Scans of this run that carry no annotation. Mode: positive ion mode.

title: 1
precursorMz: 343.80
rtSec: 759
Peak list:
- 75.024 100
- 117.072 13
- 242.230 7
- 286.218 43
- 287.224 14
END

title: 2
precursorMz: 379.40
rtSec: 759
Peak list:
- 75.024 100
- 117.072 32
- 118.031 27
- 256.206 60
- 274.220 26
- 286.216 57
- 287.221 16
- 328.261 28
- 368.261 86
- 369.266 25
END

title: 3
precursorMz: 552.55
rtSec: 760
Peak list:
- 75.026 35
- 117.072 49
- 286.216 100
- 287.219 24
- 328.269 43
- 346.279 50
- 347.285 12
- 368.261 19
- 399.153 11
- 438.162 12
END

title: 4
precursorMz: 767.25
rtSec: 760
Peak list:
- 117.070 10
- 286.218 8
- 328.264 100
- 329.267 18
- 338.050 5
- 346.273 15
- 368.258 10
END

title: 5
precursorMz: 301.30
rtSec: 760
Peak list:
- 75.025 86
- 76.028 6
- 117.071 5
- 242.233 18
- 258.186 5
- 286.219 100
- 286.242 5
- 287.224 27
- 288.222 6
END

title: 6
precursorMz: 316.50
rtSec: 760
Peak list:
- 75.025 100
- 118.028 38
- 118.033 46
- 118.036 33
- 256.206 71
- 256.209 71
- 256.220 32
- 257.212 19
- 258.188 30
- 258.193 22
END

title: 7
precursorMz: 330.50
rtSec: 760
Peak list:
- 75.025 100
- 76.025 19
- 77.022 7
- 117.072 25
- 242.231 13
- 243.228 7
- 243.233 9
- 286.219 31
- 287.219 21
- 328.264 8
END

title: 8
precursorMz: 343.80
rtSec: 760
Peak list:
- 75.026 100
- 76.026 5
- 117.071 22
- 230.209 6
- 242.228 16
- 286.219 90
- 287.219 27
- 288.215 6
- 288.222 6
- 328.262 5
END

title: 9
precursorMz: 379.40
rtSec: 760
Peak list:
- 75.026 100
- 117.071 37
- 118.031 30
- 256.211 85
- 257.208 25
- 274.215 33
- 286.216 69
- 328.267 24
- 368.261 78
- 369.266 27
END

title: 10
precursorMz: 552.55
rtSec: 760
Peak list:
- 117.074 49
- 117.077 33
- 286.216 100
- 286.221 88
- 287.224 23
- 328.262 40
- 328.269 45
- 346.271 74
- 346.279 70
- 347.285 29
END

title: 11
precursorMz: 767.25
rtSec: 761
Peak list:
- 117.074 13
- 286.216 9
- 328.264 100
- 329.269 21
- 338.050 5
- 346.279 18
- 368.258 9
END

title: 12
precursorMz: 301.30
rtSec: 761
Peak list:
- 75.026 98
- 76.026 7
- 77.022 5
- 88.056 4
- 242.231 21
- 243.237 4
- 258.195 5
- 286.219 100
- 287.220 32
- 288.215 8
END

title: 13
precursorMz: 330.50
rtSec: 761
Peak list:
- 75.025 100
- 76.025 19
- 77.022 8
- 117.072 25
- 242.229 15
- 243.229 10
- 243.235 11
- 286.219 34
- 287.222 13
- 328.265 7
END

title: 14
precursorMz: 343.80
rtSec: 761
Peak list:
- 75.026 100
- 76.026 5
- 117.074 18
- 242.229 8
- 242.233 8
- 286.219 57
- 287.222 14
END

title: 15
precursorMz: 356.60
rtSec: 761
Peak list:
- 75.026 84
- 117.074 12
- 118.033 47
- 200.199 12
- 256.209 100
- 257.212 23
- 274.211 18
- 274.222 26
- 286.219 79
- 352.290 17
END

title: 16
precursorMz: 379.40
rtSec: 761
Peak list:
- 75.025 100
- 117.075 31
- 118.031 34
- 256.209 69
- 274.218 27
- 286.216 57
- 287.222 20
- 328.265 30
- 368.259 91
- 369.266 23
END

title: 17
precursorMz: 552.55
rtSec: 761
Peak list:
- 75.026 29
- 117.072 37
- 286.205 21
- 286.224 100
- 287.224 22
- 328.267 40
- 329.270 16
- 346.274 48
- 347.277 14
- 368.267 17
END

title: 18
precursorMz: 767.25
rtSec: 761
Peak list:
- 117.072 13
- 286.219 10
- 328.265 100
- 329.272 18
- 330.263 4
- 338.050 5
- 346.277 16
- 368.256 10
END

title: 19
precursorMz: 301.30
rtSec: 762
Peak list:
- 74.039 4
- 75.026 100
- 76.027 13
- 117.072 6
- 242.228 20
- 243.233 5
- 258.195 6
- 286.216 99
- 287.222 31
- 288.215 7
END

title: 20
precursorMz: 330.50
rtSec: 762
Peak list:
- 75.024 100
- 76.025 17
- 77.022 6
- 117.072 21
- 242.231 11
- 243.231 5
- 243.235 5
- 286.219 30
- 287.222 10
- 328.264 7
END

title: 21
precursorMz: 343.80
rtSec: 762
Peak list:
- 75.024 100
- 117.072 14
- 242.222 4
- 242.228 8
- 286.219 48
- 287.222 43
END

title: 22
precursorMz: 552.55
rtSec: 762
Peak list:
- 75.027 20
- 117.072 38
- 286.221 100
- 287.217 18
- 328.264 39
- 329.272 11
- 346.277 45
- 347.275 9
- 368.267 15
- 438.172 13
END

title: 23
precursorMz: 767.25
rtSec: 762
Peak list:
- 117.073 13
- 286.224 13
- 328.264 100
- 329.270 20
- 330.269 5
- 338.045 7
- 346.277 17
- 352.282 5
- 368.259 18
- 369.258 5
END

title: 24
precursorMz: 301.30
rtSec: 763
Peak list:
- 75.026 86
- 76.027 4
- 117.075 6
- 242.229 19
- 242.237 15
- 243.228 5
- 258.190 5
- 286.219 100
- 287.224 32
- 288.222 8
END

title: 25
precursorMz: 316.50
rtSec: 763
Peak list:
- 75.027 100
- 118.031 29
- 118.035 28
- 256.202 47
- 256.209 70
- 256.213 60
- 258.184 23
- 258.188 19
- 258.197 20
- 274.222 23
END

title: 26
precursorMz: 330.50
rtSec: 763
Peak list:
- 75.026 100
- 76.026 16
- 77.023 6
- 117.072 22
- 242.229 11
- 286.219 29
- 287.220 10
- 328.267 7
END

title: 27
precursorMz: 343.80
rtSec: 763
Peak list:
- 75.026 100
- 76.026 4
- 117.072 23
- 230.211 5
- 242.233 12
- 286.219 70
- 287.220 22
- 287.224 22
- 288.217 5
- 288.222 5
END

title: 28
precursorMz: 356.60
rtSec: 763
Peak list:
- 75.026 100
- 75.032 18
- 117.072 31
- 118.034 40
- 256.209 96
- 257.215 28
- 274.222 41
- 286.221 62
- 300.197 15
- 352.287 18
END

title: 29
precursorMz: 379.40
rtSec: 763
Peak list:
- 75.026 100
- 117.072 35
- 118.032 34
- 256.211 86
- 274.213 26
- 286.219 65
- 287.220 28
- 328.267 31
- 368.261 97
- 369.258 28
END

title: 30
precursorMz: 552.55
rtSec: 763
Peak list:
- 75.026 28
- 117.072 46
- 286.221 100
- 287.222 27
- 287.236 12
- 328.267 42
- 346.282 69
- 347.280 16
- 368.256 17
- 438.169 12
END

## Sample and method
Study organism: Water
Preparation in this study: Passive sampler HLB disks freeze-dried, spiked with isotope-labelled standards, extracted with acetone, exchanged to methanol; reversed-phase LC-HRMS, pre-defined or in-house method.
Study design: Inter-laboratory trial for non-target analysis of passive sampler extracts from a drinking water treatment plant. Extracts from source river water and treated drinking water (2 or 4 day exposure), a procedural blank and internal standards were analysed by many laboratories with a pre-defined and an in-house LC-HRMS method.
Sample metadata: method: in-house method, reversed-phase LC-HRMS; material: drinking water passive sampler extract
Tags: Network
MassIVE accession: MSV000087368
